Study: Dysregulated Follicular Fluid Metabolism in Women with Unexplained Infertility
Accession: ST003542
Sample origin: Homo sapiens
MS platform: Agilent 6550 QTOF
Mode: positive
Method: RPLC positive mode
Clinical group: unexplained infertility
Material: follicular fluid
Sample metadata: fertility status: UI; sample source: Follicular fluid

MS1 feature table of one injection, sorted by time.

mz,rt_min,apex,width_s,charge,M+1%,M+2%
467.3522,8.29,4.8e3,32,-,-,-
408.2731,8.29,4.0e3,20,-,-,-
448.2888,8.35,1.5e4,30,-,-,-
684.4181,8.35,1.4e4,24,1,36,-
440.3320,8.35,1.4e4,36,-,-,-
249.2193,8.35,1.3e4,47,-,-,-
449.2912,8.35,7.9e3,33,-,-,-
467.2104,8.35,7.4e3,33,-,-,-
403.2324,8.35,6.7e3,27,-,-,-
334.3285,8.35,6.5e3,27,-,-,-
111.0799,8.35,5.4e3,36,-,-,-
484.3779,8.35,4.8e3,14,-,-,-
691.3002,8.35,4.7e3,17,-,-,-
335.1643,8.35,4.4e3,23,-,-,-
456.3274,8.35,4.4e3,17,-,-,-
111.1159,8.35,4.0e3,57,-,-,-
470.3395,8.35,3.4e3,24,-,-,-
418.3460,8.41,1.7e4,43,1,28,-
512.3319,8.41,1.6e4,33,-,-,-
364.3388,8.41,1.6e4,30,1,25,-
728.4419,8.41,1.5e4,32,1,44,-
705.3771,8.41,1.4e4,26,1,41,-
260.2353,8.41,1.4e4,42,-,-,-
502.8114,8.41,1.2e4,13,-,-,-
528.3659,8.41,9.2e3,26,-,-,-
332.3129,8.41,8.6e3,26,-,-,-
511.3229,8.41,8.5e3,13,-,-,-
471.3287,8.41,7.9e3,22,-,-,-
375.2486,8.41,7.6e3,33,-,-,-
493.3101,8.41,6.8e3,33,-,-,-
385.2326,8.41,6.7e3,27,-,-,-
319.2818,8.41,6.1e3,23,-,-,-
425.2139,8.41,5.8e3,20,-,-,-
528.4016,8.41,5.0e3,17,-,-,-
254.2480,8.41,4.9e3,35,-,-,-
219.2093,8.46,1.6e4,35,-,-,-
321.2383,8.46,1.4e4,53,1,28,-
344.2105,8.46,1.4e4,32,-,-,-
488.3517,8.46,1.3e4,36,-,-,-
419.2738,8.46,1.3e4,25,-,-,-
476.3635,8.46,1.2e4,26,-,-,-
460.3734,8.46,1.2e4,39,-,-,-
385.2908,8.46,1.1e4,29,-,-,-
420.3082,8.46,8.1e3,33,-,-,-
350.3225,8.46,7.9e3,25,-,-,-
417.1665,8.46,6.8e3,25,-,-,-
504.4366,8.46,6.5e3,16,-,-,-
428.3321,8.46,6.2e3,54,-,-,-
137.1316,8.46,5.9e3,81,-,-,-
490.3595,8.46,5.3e3,25,-,-,-
550.2751,8.46,5.0e3,19,-,-,-
225.2196,8.46,4.8e3,30,-,-,-
437.3379,8.46,4.7e3,29,-,-,-
452.2759,8.46,4.7e3,39,-,-,-
285.2186,8.46,4.3e3,68,-,-,-
504.3437,8.46,4.3e3,60,-,-,-
153.1263,8.46,3.8e3,103,-,-,-
181.1575,8.46,3.6e3,41,-,-,-
408.3646,8.51,1.7e4,32,1,28,-
443.2779,8.51,1.6e4,28,1,44,-
363.3086,8.51,1.6e4,25,-,-,-
478.2903,8.51,1.6e4,22,1,45,-
532.3823,8.51,1.5e4,29,-,-,-
333.2978,8.51,1.4e4,25,-,-,-
749.4030,8.51,1.2e4,25,1,45,-
386.3232,8.51,1.1e4,49,-,-,-
186.0029,8.51,1.0e4,22,-,-,-
516.3849,8.51,1.0e4,32,-,-,-
515.3542,8.51,9.7e3,25,-,-,-
243.2087,8.51,8.2e3,93,-,-,-
324.2872,8.51,7.3e3,22,-,-,-
345.2139,8.51,7.0e3,39,-,-,-
516.3525,8.51,6.9e3,33,-,-,-
441.3669,8.51,6.7e3,32,-,-,-
305.2084,8.51,6.5e3,146,-,-,-
561.3588,8.51,5.9e3,15,-,-,-
109.0099,8.51,5.8e3,18,-,-,-
476.3100,8.51,5.5e3,46,-,-,-
446.3315,8.51,5.5e3,29,-,-,-
151.0953,8.51,5.4e3,19,-,-,-
504.3049,8.51,4.8e3,28,-,-,-
371.1603,8.51,4.5e3,15,-,-,-
504.3801,8.51,4.3e3,29,-,-,-
327.2002,8.51,4.0e3,98,-,-,-
458.3483,8.57,1.8e4,32,1,31,-
502.2907,8.57,1.7e4,25,-,-,-
417.3329,8.57,1.7e4,42,-,-,-
383.3276,8.57,1.6e4,39,1,33,-
463.2991,8.57,1.5e4,25,1,34,-
452.3905,8.57,1.5e4,25,1,24,-
772.4687,8.57,1.3e4,29,1,45,-
323.2538,8.57,1.1e4,49,-,-,-
560.4060,8.57,8.0e3,41,-,-,-
394.3488,8.57,8.0e3,25,-,-,-
149.1312,8.57,7.8e3,59,-,-,-
533.3748,8.57,6.9e3,28,-,-,-
537.3359,8.57,5.9e3,25,-,-,-
283.2599,8.57,4.9e3,29,-,-,-
605.3825,8.57,4.5e3,22,-,-,-
167.1419,8.57,3.5e3,42,-,-,-
335.2540,8.62,1.6e4,25,-,-,-
333.2373,8.62,1.6e4,32,-,-,-
576.4059,8.62,1.5e4,28,1,37,-
152.0151,8.62,1.4e4,25,-,-,-
526.2906,8.62,1.3e4,28,-,-,-
407.3336,8.62,1.0e4,25,-,-,-
816.4959,8.62,9.5e3,31,1,43,-
793.4285,8.62,9.0e3,25,1,46,-
300.2872,8.62,8.7e3,28,-,-,-
538.3288,8.62,8.2e3,12,-,-,-
524.3310,8.62,7.4e3,19,-,-,-
473.3423,8.62,7.0e3,31,-,-,-
233.2247,8.62,6.4e3,70,-,-,-
403.1497,8.62,5.2e3,45,-,-,-
558.2913,8.62,5.0e3,16,-,-,-
139.1110,8.62,4.6e3,134,-,-,-
852.4736,8.62,4.3e3,12,-,-,-
255.2289,8.62,4.3e3,59,-,-,-
667.3855,8.62,4.2e3,16,-,-,-
483.2455,8.62,3.8e3,12,-,-,-
177.1626,8.62,3.4e3,109,-,-,-
502.3239,8.67,1.5e4,35,1,36,-
438.3753,8.67,1.4e4,28,1,32,-
559.3796,8.67,8.8e3,22,-,-,-
468.3849,8.67,6.8e3,28,-,-,-
830.4908,8.67,6.7e3,16,-,-,-
163.1471,8.67,6.6e3,66,-,-,-
527.3110,8.67,6.6e3,32,2,50,-
175.1469,8.67,6.2e3,217,-,-,-
416.7541,8.67,4.8e3,19,-,-,-
425.3708,8.67,4.8e3,12,-,-,-
251.0452,8.67,4.7e3,19,-,-,-
279.6456,8.67,4.7e3,16,-,-,-
581.3610,8.67,4.0e3,19,-,-,-
508.3338,8.72,1.7e4,32,-,-,-
989.6497,8.72,1.5e4,22,1,53,-
540.3364,8.72,1.5e4,41,1,37,-
345.2973,8.72,1.1e4,26,-,-,-
815.4732,8.72,1.1e4,29,-,-,-
523.3031,8.72,9.9e3,16,-,-,-
590.3164,8.72,8.9e3,35,-,-,-
526.3241,8.72,8.8e3,35,-,-,-
227.1987,8.72,8.5e3,51,-,-,-
603.4059,8.72,7.1e3,25,-,-,-
451.3590,8.72,6.3e3,32,-,-,-
330.3339,8.72,5.8e3,29,-,-,-
860.5199,8.72,5.6e3,25,-,-,-
844.5060,8.72,4.9e3,41,-,-,-
283.1731,8.72,4.5e3,51,-,-,-
553.3863,8.72,4.2e3,16,-,-,-
290.2819,8.77,1.3e4,32,1,25,-
620.4325,8.77,1.3e4,29,1,36,-
570.4169,8.77,7.5e3,19,-,-,-
837.4544,8.77,5.8e3,25,1,60,-
189.1624,8.77,5.1e3,209,-,-,-
438.7669,8.77,3.9e3,20,-,-,-
241.1797,8.77,3.5e3,26,-,-,-
625.3867,8.77,3.1e3,16,-,-,-
551.3500,8.83,1.5e4,29,1,36,-
584.3537,8.83,1.5e4,32,1,39,-
589.3100,8.83,7.5e3,26,-,-,-
512.4109,8.83,6.9e3,38,-,-,-
185.0752,8.83,6.2e3,38,-,-,-
859.4997,8.83,5.5e3,29,-,-,-
540.4409,8.83,4.5e3,38,-,-,-
171.1368,8.83,4.1e3,32,-,-,-
881.4804,8.83,4.0e3,20,-,-,-
904.5506,8.83,3.6e3,23,-,-,-
418.3366,8.83,2.8e3,16,-,-,-
775.4762,8.83,2.7e3,17,-,-,-
487.3588,8.88,1.5e4,38,-,-,-
664.4587,8.88,1.1e4,35,1,39,-
267.6456,8.88,9.5e3,35,2,29,-
613.3868,8.88,6.9e3,29,-,-,-
647.4314,8.88,5.6e3,26,-,-,-
463.2663,8.88,3.0e3,13,-,-,-
510.4301,8.93,1.7e4,38,1,29,-
269.2251,8.93,1.6e4,38,1,23,-
595.3759,8.93,1.6e4,29,1,37,-
633.3354,8.93,9.9e3,29,1,46,-
919.6676,8.93,3.5e3,16,-,-,-
460.7794,8.93,3.5e3,26,-,-,-
597.4125,8.93,3.3e3,16,-,-,-
925.5056,8.93,2.6e3,13,-,-,-
871.5840,8.93,2.6e3,20,-,-,-
425.2846,8.93,2.4e3,26,-,-,-
948.5779,8.93,2.3e3,13,-,-,-
658.4140,8.93,2.0e3,16,-,-,-
713.4379,8.93,1.9e3,13,-,-,-
515.3105,8.99,1.7e4,38,2,56,-
554.4533,8.99,1.3e4,35,1,31,-
531.3848,8.99,1.2e4,41,-,-,-
762.9746,8.99,8.5e3,32,2,96,-
708.4855,8.99,7.4e3,44,1,48,-
556.4370,8.99,6.3e3,31,-,-,-
691.4566,8.99,3.8e3,26,-,-,-
903.5246,8.99,3.3e3,19,-,-,-
507.8226,8.99,3.3e3,26,-,-,-
124.9991,8.99,3.0e3,26,-,-,-
754.9852,8.99,2.3e3,23,-,-,-
639.4025,9.05,1.4e4,25,1,43,-
600.4619,9.05,5.9e3,38,-,-,-
895.6679,9.05,4.1e3,13,-,-,-
326.3025,9.05,3.5e3,38,-,-,-
539.4104,9.05,3.4e3,32,-,-,-
584.4629,9.05,3.1e3,26,-,-,-
965.5792,9.05,2.9e3,22,-,-,-
543.3837,9.05,2.4e3,13,-,-,-
999.6525,9.10,1.5e4,38,-,-,-
662.4719,9.10,1.5e4,22,-,-,-
677.3612,9.10,1.2e4,32,1,45,-
448.3401,9.10,6.9e3,38,-,-,-
438.2948,9.10,3.8e3,31,-,-,-
551.3170,9.10,3.4e3,12,-,-,-
775.9807,9.10,3.1e3,25,2,88,-
975.6701,9.15,1.4e4,26,1,52,-
575.4100,9.15,1.1e4,22,-,-,-
752.5113,9.15,6.4e3,40,-,-,-
407.7647,9.15,3.5e3,19,-,-,-
998.6532,9.15,3.2e3,29,-,-,-
258.1084,9.15,2.9e3,19,-,-,-
702.4365,9.15,2.5e3,19,-,-,-
534.2919,9.20,1.5e4,50,1,31,-
977.6841,9.20,1.3e4,24,1,48,-
683.4268,9.20,1.3e4,28,1,46,-
598.4778,9.20,9.6e3,29,-,-,-
619.4370,9.20,9.3e3,25,-,-,-
528.3227,9.20,6.4e3,32,2,58,-
644.4883,9.20,6.0e3,28,-,-,-
604.4332,9.20,5.6e3,50,-,-,-
504.8064,9.20,3.4e3,18,-,-,-
735.4833,9.20,2.8e3,19,-,-,-
242.2462,9.25,1.8e4,28,1,19,-
721.3870,9.25,1.6e4,28,1,42,-
240.2668,9.25,1.5e4,25,-,-,-
706.4914,9.25,1.5e4,31,1,55,-
282.2197,9.25,1.0e4,33,-,-,-
642.5007,9.25,8.8e3,21,-,-,-
362.2093,9.25,7.7e3,25,-,-,-
570.2593,9.25,6.8e3,50,-,-,-
319.1926,9.25,5.6e3,24,-,-,-
796.5366,9.25,5.2e3,31,-,-,-
203.0714,9.25,4.1e3,15,-,-,-
340.2596,9.25,3.6e3,24,-,-,-
627.4620,9.25,3.2e3,15,-,-,-
587.4078,9.25,3.2e3,19,-,-,-
335.2536,9.29,1.7e4,25,1,21,-
765.4129,9.29,1.7e4,25,1,45,-
337.2693,9.29,1.6e4,25,1,20,-
750.5188,9.29,1.4e4,27,-,-,-
727.4514,9.29,1.2e4,28,1,51,-
358.3280,9.29,9.6e3,28,-,-,-
663.4657,9.29,8.9e3,40,-,-,-
576.2758,9.29,7.2e3,25,-,-,-
692.4852,9.29,6.0e3,43,-,-,-
648.4596,9.29,5.9e3,47,-,-,-
353.3186,9.29,5.6e3,21,-,-,-
688.5145,9.29,4.7e3,25,-,-,-
287.2337,9.29,4.5e3,92,-,-,-
580.2890,9.29,4.3e3,24,-,-,-
371.2277,9.29,3.9e3,70,-,-,-
444.3689,9.29,3.6e3,24,-,-,-
379.2807,9.36,1.7e4,24,-,-,-
339.2862,9.36,1.5e4,24,1,26,-
349.2702,9.36,1.4e4,35,-,-,-
383.3272,9.36,1.4e4,38,-,-,-
353.2626,9.36,1.3e4,27,-,-,-
352.3177,9.36,1.2e4,27,-,-,-
357.2961,9.36,1.0e4,21,1,35,-
771.4738,9.36,1.0e4,21,1,48,-
505.3439,9.36,9.9e3,38,-,-,-
253.2508,9.36,9.3e3,86,-,-,-
381.3094,9.36,8.4e3,22,-,-,-
592.5365,9.36,7.0e3,21,-,-,-
205.0842,9.36,6.9e3,35,-,-,-
500.3886,9.36,5.2e3,86,-,-,-
560.3115,9.36,4.1e3,22,-,-,-
277.2500,9.36,3.9e3,22,-,-,-
321.2382,9.36,3.1e3,15,-,-,-
685.5046,9.40,1.8e4,26,-,-,-
247.2403,9.40,1.7e4,32,-,-,-
809.4392,9.40,1.6e4,29,1,50,-
617.4617,9.40,1.3e4,15,-,-,-
309.2398,9.40,1.2e4,42,-,-,-
532.3362,9.40,1.1e4,29,1,46,-
337.2126,9.40,1.1e4,45,-,-,-
423.3567,9.40,1.1e4,29,-,-,-
794.5457,9.40,1.0e4,26,1,52,-
395.2858,9.40,9.4e3,26,-,-,-
441.3684,9.40,8.8e3,29,-,-,-
686.5199,9.40,8.1e3,29,-,-,-
356.2787,9.40,8.0e3,64,-,-,-
351.2861,9.40,7.1e3,36,-,-,-
327.2510,9.40,6.8e3,36,-,-,-
730.5467,9.40,6.1e3,29,-,-,-
464.3119,9.40,5.5e3,38,-,-,-
405.2964,9.40,5.4e3,29,-,-,-
736.5122,9.40,5.4e3,29,-,-,-
457.3462,9.40,5.0e3,48,-,-,-
411.2839,9.40,4.5e3,21,-,-,-
251.0455,9.40,4.4e3,16,-,-,-
395.3558,9.40,4.2e3,26,-,-,-
288.2665,9.40,4.1e3,28,-,-,-
732.5405,9.40,4.1e3,16,-,-,-
319.2982,9.40,3.6e3,31,-,-,-
436.3953,9.40,3.6e3,18,-,-,-
299.2349,9.40,3.5e3,18,-,-,-
181.1577,9.40,3.5e3,13,-,-,-
219.1727,9.40,3.4e3,22,-,-,-
455.3301,9.40,3.4e3,39,-,-,-
477.3108,9.40,3.2e3,16,-,-,-
793.5253,9.46,1.7e4,26,-,-,-
363.2507,9.46,1.6e4,26,-,-,-
530.3540,9.46,1.4e4,32,1,42,-
307.2607,9.46,1.4e4,26,-,-,-
853.4647,9.46,1.3e4,33,1,51,-
301.1391,9.46,1.2e4,51,-,-,-
729.5299,9.46,1.2e4,29,-,-,-
295.2250,9.46,1.2e4,45,-,-,-
379.2487,9.46,1.1e4,12,1,33,-
354.3337,9.46,1.0e4,26,-,-,-
429.2983,9.46,9.5e3,26,-,-,-
238.2514,9.46,8.5e3,23,-,-,-
341.2682,9.46,7.5e3,23,-,-,-
328.3178,9.46,7.0e3,23,-,-,-
494.3530,9.46,6.6e3,26,-,-,-
815.4983,9.46,6.5e3,18,1,63,-
504.3028,9.46,6.2e3,45,-,-,-
838.5726,9.46,6.2e3,29,-,-,-
291.2659,9.46,5.4e3,22,-,-,-
442.3618,9.46,5.3e3,20,-,-,-
342.2631,9.46,5.3e3,63,-,-,-
296.2919,9.46,5.2e3,35,-,-,-
254.2822,9.46,4.8e3,16,-,-,-
389.3000,9.46,4.8e3,15,-,-,-
495.3626,9.46,4.7e3,39,-,-,-
463.3368,9.46,4.7e3,33,-,-,-
249.1829,9.46,4.7e3,41,-,-,-
479.3838,9.46,4.6e3,26,-,-,-
372.3434,9.46,4.6e3,22,-,-,-
333.2015,9.46,4.4e3,15,-,-,-
177.1626,9.46,4.1e3,30,-,-,-
529.3481,9.46,4.1e3,17,-,-,-
117.0175,9.46,3.9e3,12,-,-,-
445.3258,9.46,3.8e3,29,-,-,-
308.2920,9.46,3.8e3,13,-,-,-
191.1780,9.46,3.7e3,13,-,-,-
235.2030,9.46,3.6e3,12,-,-,-
415.2499,9.46,3.3e3,64,-,-,-
109.0643,9.46,3.0e3,18,-,-,-
854.5766,9.51,1.7e4,33,1,49,-
536.3642,9.51,1.2e4,30,-,-,-
452.3714,9.51,1.1e4,30,-,-,-
297.2200,9.51,8.3e3,76,-,-,-
837.5502,9.51,7.6e3,29,-,-,-
303.2662,9.51,7.4e3,22,-,-,-
386.3250,9.51,6.7e3,23,-,-,-
409.3290,9.51,6.2e3,30,-,-,-
321.2072,9.51,5.3e3,19,-,-,-
433.3276,9.51,5.1e3,45,-,-,-
859.5232,9.51,5.1e3,26,-,-,-
285.2528,9.51,5.0e3,22,-,-,-
540.4351,9.51,5.0e3,27,-,-,-
325.2383,9.51,4.9e3,20,-,-,-
235.1672,9.51,4.9e3,35,-,-,-
358.3649,9.51,4.9e3,16,-,-,-
319.2600,9.51,4.6e3,48,-,-,-
774.5728,9.51,4.4e3,20,-,-,-
453.3556,9.51,4.4e3,20,-,-,-
465.3131,9.51,4.2e3,26,-,-,-
465.3588,9.51,4.1e3,20,-,-,-
780.5368,9.51,4.0e3,35,-,-,-
451.3403,9.51,3.9e3,35,-,-,-
387.3246,9.51,3.7e3,26,-,-,-
882.5999,9.51,3.5e3,16,-,-,-
343.2799,9.51,3.4e3,13,-,-,-
318.3131,9.55,1.1e4,29,-,-,-
393.3437,9.55,1.1e4,26,-,-,-
773.5559,9.55,7.4e3,29,-,-,-
886.5531,9.55,4.0e3,13,-,-,-
600.3660,9.55,3.4e3,16,-,-,-
790.5812,9.63,1.2e4,33,1,44,-
897.4900,9.63,9.0e3,42,1,53,-
608.3183,9.63,5.6e3,23,-,-,-
456.2404,9.63,5.4e3,20,-,-,-
600.2885,9.63,3.8e3,20,-,-,-
332.3286,9.68,1.8e4,29,1,31,-
341.3019,9.68,1.6e4,39,1,26,-
598.2898,9.68,1.1e4,32,-,-,-
898.6016,9.68,9.4e3,36,1,61,-
564.3775,9.68,9.4e3,26,-,-,-
466.3264,9.68,5.7e3,17,-,-,-
281.6610,9.68,5.4e3,20,-,-,-
598.3813,9.68,5.0e3,23,-,-,-
355.2573,9.68,5.0e3,13,-,-,-
487.2765,9.73,1.7e4,32,1,27,-
440.4062,9.73,1.5e4,29,1,35,-
381.2965,9.73,9.5e3,13,-,-,-
834.6066,9.73,8.2e3,33,1,46,-
534.3867,9.73,7.2e3,26,-,-,-
